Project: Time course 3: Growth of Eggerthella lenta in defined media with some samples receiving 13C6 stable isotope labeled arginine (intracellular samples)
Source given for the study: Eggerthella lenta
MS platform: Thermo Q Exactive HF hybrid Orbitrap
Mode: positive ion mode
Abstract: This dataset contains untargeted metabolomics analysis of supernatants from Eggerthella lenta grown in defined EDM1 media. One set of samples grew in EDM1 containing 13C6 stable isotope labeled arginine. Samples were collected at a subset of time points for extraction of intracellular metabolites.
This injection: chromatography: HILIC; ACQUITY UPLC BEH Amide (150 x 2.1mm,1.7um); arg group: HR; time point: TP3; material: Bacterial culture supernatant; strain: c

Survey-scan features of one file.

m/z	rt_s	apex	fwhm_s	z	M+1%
118.069	396	4.5e4	13	-	-
160.133	396	4.5e4	6	-	-
198.907	396	3.7e4	5	-	-
122.081	396	3.5e4	7	-	-
324.780	396	3.4e4	7	-	-
90.055	397	3.1e5	4	-	-
92.037	397	2.5e5	26	-	-
115.123	397	2.2e5	160	-	-
198.177	397	2.0e5	5	-	-
196.180	397	1.7e5	40	-	-
215.105	397	8.8e4	10	-	-
711.071	397	8.5e4	3	-	-
713.068	397	7.9e4	4	-	-
715.065	397	6.9e4	3	-	-
198.196	397	5.9e4	10	-	-
709.073	397	4.4e4	3	-	-
70.065	397	5.0e5	11	-	-
214.108	397	2.2e5	4	-	-
717.062	397	4.5e4	3	-	-
215.109	397	4.0e4	6	-	-
196.178	398	1.4e5	25	-	-
360.202	398	7.9e4	3	-	-
186.930	398	4.2e4	9	-	-
60.045	399	2.7e5	4	-	-
437.179	399	4.0e4	85	-	-
84.911	400	1.7e5	4	-	-
214.036	400	7.8e4	4	-	-
214.133	400	5.9e4	6	-	-
214.050	400	5.2e4	5	-	-
90.055	401	3.4e5	36	-	-
214.144	401	2.3e5	9	1	14
196.153	401	6.0e4	8	-	-
231.103	401	5.7e4	6	-	-
60.058	401	5.0e4	7	-	-
70.065	402	5.1e5	10	-	-
101.107	402	4.8e5	7	-	-
210.112	402	8.3e4	4	-	-
195.123	402	4.6e4	9	-	-
157.097	402	3.9e4	8	-	-
200.164	402	3.6e4	9	-	-
198.177	402	2.1e5	13	-	-
196.184	402	6.3e4	15	-	-
119.086	402	5.9e4	17	-	-
214.031	403	2.9e5	13	1	13
60.045	403	2.1e5	4	-	-
126.103	403	1.2e5	54	-	-
74.085	403	1.1e5	7	-	-
197.168	403	8.2e4	14	-	-
191.085	403	7.6e4	3	-	-
103.956	403	5.7e4	9	-	-
223.054	403	4.6e4	41	-	-
229.906	403	4.2e4	12	-	-
133.927	403	3.9e4	5	-	-
316.176	403	3.6e4	3	-	-
150.125	404	1.2e5	3	-	-
145.109	404	1.2e5	4	-	-
174.953	404	7.9e4	6	-	-
214.977	404	6.6e4	6	-	-
140.996	404	5.3e4	11	-	-
101.071	404	4.4e4	87	-	-
241.228	404	4.0e4	10	-	-
137.107	404	3.6e4	36	-	-
131.930	404	1.4e5	6	-	-
308.859	404	6.8e4	5	-	-
102.128	405	4.4e5	43	-	-
172.957	405	2.6e5	6	-	-
150.058	405	1.4e5	11	-	-
184.181	405	9.3e4	53	-	-
287.889	405	6.4e4	3	-	-
318.887	405	6.1e4	4	-	-
78.042	405	4.4e4	5	-	-
193.930	405	3.9e4	3	-	-
145.986	405	3.4e4	6	-	-
214.064	406	1.2e5	24	-	-
87.093	406	7.4e4	8	-	-
156.150	406	7.1e4	42	-	-
214.211	406	3.7e4	4	-	-
214.204	406	4.2e4	41	-	-
254.161	407	9.8e4	4	-	-
87.100	407	6.7e4	13	-	-
214.138	407	5.6e4	17	-	-
130.065	407	4.9e4	5	-	-
128.118	408	4.6e5	96	-	-
115.123	408	2.9e5	22	-	-
112.896	408	2.3e5	3	-	-
214.109	408	2.3e5	10	-	-
85.076	408	2.2e5	43	-	-
281.009	408	2.0e5	2	-	-
145.170	408	1.9e5	72	-	-
171.113	408	1.8e5	4	-	-
98.071	408	1.3e5	39	-	-
117.139	408	1.2e5	34	-	-
265.112	408	1.2e5	3	-	-
182.165	408	1.1e5	55	-	-
215.105	408	9.0e4	9	-	-
146.060	408	5.3e4	3	-	-
142.098	408	5.0e4	5	-	-
114.893	408	4.8e4	4	-	-
196.219	408	4.5e4	19	-	-
181.139	408	3.7e4	12	-	-
